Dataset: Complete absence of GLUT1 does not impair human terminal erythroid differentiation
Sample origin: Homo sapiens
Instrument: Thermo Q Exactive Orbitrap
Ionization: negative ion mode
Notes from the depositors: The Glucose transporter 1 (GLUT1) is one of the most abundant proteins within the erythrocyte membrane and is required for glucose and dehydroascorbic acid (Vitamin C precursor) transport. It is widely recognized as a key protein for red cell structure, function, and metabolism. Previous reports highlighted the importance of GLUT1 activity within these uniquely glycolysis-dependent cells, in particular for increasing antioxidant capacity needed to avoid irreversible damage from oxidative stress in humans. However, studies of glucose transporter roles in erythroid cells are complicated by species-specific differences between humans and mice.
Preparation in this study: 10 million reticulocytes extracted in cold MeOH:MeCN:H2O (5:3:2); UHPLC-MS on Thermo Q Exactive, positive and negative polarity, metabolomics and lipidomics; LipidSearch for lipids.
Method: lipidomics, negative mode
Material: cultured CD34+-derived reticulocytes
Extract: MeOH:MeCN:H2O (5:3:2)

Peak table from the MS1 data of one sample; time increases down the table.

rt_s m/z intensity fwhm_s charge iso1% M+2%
112 202.1078 1.1e4 13 - - -
113 239.1651 2.9e4 6 - - -
113 430.8707 1.5e4 2 - - -
113 382.3074 1.4e4 4 - - -
113 183.0108 1.4e4 2 - - -
113 140.0817 1.2e4 8 - - -
113 227.9895 1.1e4 4 - - -
113 151.0390 1.1e4 5 - - -
113 321.1741 1.0e5 2 1 20 -
113 379.1559 2.4e4 2 - - -
113 350.2101 2.3e4 10 - - -
113 303.1969 2.3e4 3 - - -
113 378.2647 2.0e4 2 - - -
113 428.8737 1.7e4 3 - - -
113 152.0818 1.4e4 3 - - -
113 195.1748 1.3e4 3 - - -
113 181.0862 1.3e4 8 - - -
113 189.9788 1.0e4 5 - - -
113 217.0865 6.0e4 2 - - -
113 495.2156 2.2e4 5 - - -
113 1386.9360 1.9e4 8 - - -
113 585.2866 1.7e4 2 - - -
113 243.1239 1.4e4 11 - - -
113 175.0868 1.0e4 5 - - -
113 271.1190 8.9e3 5 - - -
114 379.2491 1.4e5 2 1 22 -
114 409.2595 3.9e4 4 - - -
114 261.1860 3.5e4 2 - - -
114 167.0897 1.2e4 11 - - -
114 293.2123 1.7e5 3 - - -
114 567.3329 1.6e5 2 1 36 -
114 523.3429 3.7e4 2 - - -
114 457.1906 3.4e4 2 - - -
114 271.9405 2.8e4 66 - - -
114 501.1343 2.8e4 2 - - -
114 231.9432 1.0e4 5 - - -
115 467.3014 1.4e5 2 1 27 -
115 235.1700 2.7e4 2 - - -
115 530.2969 1.9e4 2 - - -
115 377.9855 1.3e4 8 - - -
115 198.0766 1.1e4 12 - - -
115 370.9227 1.1e4 4 - - -
115 305.1759 5.6e4 3 - - -
115 307.1920 1.3e4 6 - - -
115 317.2121 1.2e4 3 - - -
116 305.2120 7.4e4 4 1 18 -
116 481.3170 5.0e4 2 - - -
116 537.3223 4.3e4 2 - - -
116 835.4276 1.6e4 3 - - -
116 183.0767 1.2e4 17 - - -
116 297.0471 1.6e5 4 - - -
116 314.0775 4.6e4 3 - - -
116 315.0753 3.5e4 2 - - -
116 407.2440 3.4e4 2 - - -
116 429.3007 3.3e4 2 - - -
116 298.0460 3.2e4 3 - - -
116 299.0439 2.1e4 6 - - -
116 237.9735 1.6e4 6 - - -
116 1115.2117 1.1e4 5 - - -
116 383.2803 1.0e4 7 - - -
116 211.0972 9.9e3 2 - - -
117 367.2127 5.2e4 3 - - -
117 315.2000 3.0e4 2 - - -
117 437.2908 1.8e4 3 - - -
117 202.0980 1.3e4 6 - - -
117 433.2178 1.2e4 5 - - -
117 273.1348 1.2e4 4 - - -
117 319.2279 8.7e4 3 1 22 -
117 238.9126 1.6e4 42 - - -
117 321.2434 1.5e4 3 - - -
118 323.1688 4.7e4 6 - - -
118 387.0609 3.1e4 2 - - -
118 348.2211 2.2e4 2 - - -
118 754.4518 2.0e4 5 - - -
118 422.3277 7.2e4 3 1 35 -
118 281.2121 5.4e4 9 - - -
118 285.2435 4.7e4 5 - - -
118 536.1809 2.8e4 2 - - -
118 394.1514 1.7e4 2 - - -
118 276.7041 1.3e4 2 - - -
118 222.9519 1.2e4 6 - - -
118 567.2783 3.1e4 2 - - -
118 514.2661 2.9e4 2 - - -
118 397.3320 1.4e4 3 - - -
118 196.0973 1.3e4 9 - - -
118 1176.1795 1.3e4 7 - - -
118 255.1602 1.2e4 4 - - -
119 291.1603 1.4e5 3 1 16 -
119 497.2911 5.7e4 2 - - -
119 327.2540 3.3e4 6 - - -
119 201.1490 1.3e4 18 - - -
119 1158.1683 1.2e4 11 - - -
119 307.2279 9.5e3 4 - - -
119 142.0498 9.5e3 2 - - -
119 519.2963 1.0e5 4 1 33 -
119 329.1610 5.4e4 3 - - -
119 199.1153 5.3e4 4 - - -
119 347.1715 3.5e4 2 - - -
119 492.2197 2.1e4 3 - - -
119 154.0975 1.5e4 32 - - -
119 197.0813 1.2e4 14 - - -
119 250.1196 1.1e4 4 - - -
119 893.1563 1.1e4 7 - - -
119 221.1179 1.0e4 3 - - -
120 506.3485 7.1e4 3 1 33 -
120 565.3172 2.1e4 2 - - -
120 321.2198 1.8e4 3 - - -
120 194.0929 1.1e4 5 - - -
120 701.3336 8.7e4 3 1 49 -
120 432.1793 3.8e4 4 - - -
120 448.1740 3.1e4 4 - - -
120 537.3221 2.4e4 3 - - -
120 199.9011 1.0e4 3 - - -
121 396.1461 6.1e4 3 1 25 -
121 476.2054 4.8e4 2 - - -
121 393.2647 3.6e4 2 - - -
121 327.1454 2.1e4 2 - - -
121 409.1459 2.0e4 4 - - -
121 543.2154 1.7e4 4 - - -
121 1175.1779 1.6e4 5 - - -
121 438.1769 1.6e4 3 - - -
121 152.9103 1.4e4 5 - - -
121 269.1759 1.3e4 3 - - -
121 164.0707 1.2e4 15 - - -
121 376.2258 1.2e5 13 - - -
121 393.1719 7.3e4 3 1 19 -
121 301.1810 5.2e4 2 - - -
121 391.1983 5.2e4 2 - - -
121 305.2117 4.5e4 2 - - -
121 162.0609 3.8e4 3 - - -
121 183.0110 2.8e4 2 - - -
121 235.9686 1.8e4 4 - - -
121 1115.2136 1.7e4 3 - - -
121 249.8918 1.6e4 16 - - -
121 1157.1677 1.5e4 8 - - -
121 245.9031 1.5e4 16 - - -
121 224.1288 1.4e4 23 - - -
121 373.1870 1.3e4 2 - - -
122 544.2682 1.1e5 4 1 26 -
122 573.3311 5.0e4 2 - - -
122 617.3573 3.1e4 2 - - -
122 223.1699 2.5e4 4 - - -
122 159.9382 1.7e4 42 - - -
122 1117.2117 1.4e4 20 - - -
122 217.1083 1.2e4 7 - - -
122 485.2790 1.5e5 3 1 26 -
122 529.3045 7.6e4 3 1 34 -
122 510.2195 6.2e4 3 1 27 -
122 429.2134 4.6e4 2 - - -
122 447.2241 4.6e4 3 - - -
122 180.9226 3.5e4 49 - - -
122 605.3333 2.8e4 2 - - -
122 317.2122 2.2e4 3 - - -
122 1386.6850 1.6e4 3 - - -
122 257.1396 1.4e4 18 - - -
122 238.9479 1.1e4 6 - - -
123 291.2002 1.2e5 4 1 18 -
123 325.0785 7.7e4 4 1 24 -
123 209.1906 1.8e4 2 - - -
123 369.2645 9.9e3 3 - - -
123 347.2229 8.2e4 2 - - -
123 489.3431 2.3e4 3 - - -
123 277.6623 1.9e4 2 - - -
123 277.2168 1.8e4 2 - - -
123 568.2676 1.6e4 3 - - -
123 385.1873 1.5e5 3 1 23 -
123 547.2521 4.8e4 2 - - -
123 392.1477 4.1e4 3 - - -
123 408.1427 3.8e4 4 - - -
123 321.2082 2.1e4 4 - - -
124 457.1906 7.0e4 3 1 31 -
124 407.2652 5.4e4 3 - - -
124 466.1935 3.8e4 3 - - -
124 299.2228 3.6e4 8 - - -
124 619.2891 3.1e4 2 - - -
124 459.3267 1.5e4 2 - - -
124 757.3598 1.5e4 2 - - -
124 513.2859 7.8e4 3 1 38 -
124 319.2279 6.9e4 3 - - -
124 441.1955 3.9e4 3 - - -
124 547.3068 2.5e4 3 - - -
125 361.2386 1.3e5 2 - - -
125 306.0766 6.6e4 3 - - -
125 321.2436 4.0e4 6 - - -
125 929.5789 2.8e4 2 - - -
125 306.2002 1.3e4 13 - - -
125 223.0195 1.3e4 4 - - -
125 142.0498 1.1e4 6 - - -
125 690.1784 1.1e4 6 - - -
125 421.2266 1.2e5 3 1 18 -
125 368.1113 3.2e4 7 - - -
125 337.1846 3.1e4 6 - - -
125 538.3296 2.2e4 4 - - -
125 299.0440 1.2e4 8 - - -
126 585.3436 1.6e5 2 1 31 -
126 281.1734 1.3e5 2 - - -
126 323.1899 8.7e4 3 - - -
126 235.1701 7.6e4 3 - - -
126 611.0369 5.7e4 2 - - -
126 602.3345 2.8e4 4 - - -
